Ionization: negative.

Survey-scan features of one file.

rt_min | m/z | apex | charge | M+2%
3.11 | 137.012 | 3.7e1 | - | -
3.13 | 420.041 | 8.0e2 | 1 | 17
3.14 | 436.040 | 3.4e2 | 1 | -
3.15 | 508.095 | 2.0e2 | - | -
3.16 | 323.129 | 7.5e2 | - | -
3.16 | 324.138 | 1.2e2 | - | -
3.16 | 700.192 | 3.6e1 | - | -
3.20 | 152.012 | 3.4e1 | - | -
3.21 | 285.058 | 6.5e2 | - | -
3.21 | 429.982 | 5.4e1 | - | -
3.21 | 153.018 | 3.8e1 | - | -
3.22 | 161.082 | 3.5e1 | - | -
3.27 | 137.011 | 4.7e1 | - | -
3.31 | 551.172 | 3.3e2 | 1 | -
3.32 | 137.009 | 4.3e1 | - | -
3.38 | 591.020 | 3.2e2 | 1 | 21
3.38 | 1038.126 | 2.5e2 | - | -
3.38 | 545.013 | 4.3e1 | - | -
3.39 | 493.089 | 3.3e3 | - | -
3.39 | 494.097 | 3.1e3 | - | -
3.39 | 428.103 | 4.1e2 | 1 | -
3.39 | 496.105 | 1.9e2 | - | -
3.39 | 371.096 | 6.6e1 | - | -
3.39 | 642.983 | 4.7e1 | - | -
3.39 | 563.038 | 4.1e1 | - | -
3.40 | 940.165 | 4.5e2 | 1 | 34
3.40 | 993.074 | 2.1e2 | 1 | 40
3.40 | 962.146 | 6.3e1 | - | -
3.40 | 963.128 | 3.7e1 | - | -
3.41 | 448.050 | 2.1e3 | - | -
3.41 | 450.053 | 2.5e2 | - | -
3.41 | 815.158 | 2.2e2 | - | -
3.41 | 895.109 | 1.9e2 | - | -
3.41 | 527.012 | 1.0e2 | - | -
3.41 | 463.047 | 9.7e1 | 1 | 18
3.41 | 949.035 | 7.8e1 | - | -
3.41 | 388.075 | 7.6e1 | - | -
3.41 | 817.156 | 5.4e1 | - | -
3.41 | 897.117 | 5.2e1 | - | -
3.41 | 481.055 | 4.3e1 | - | -
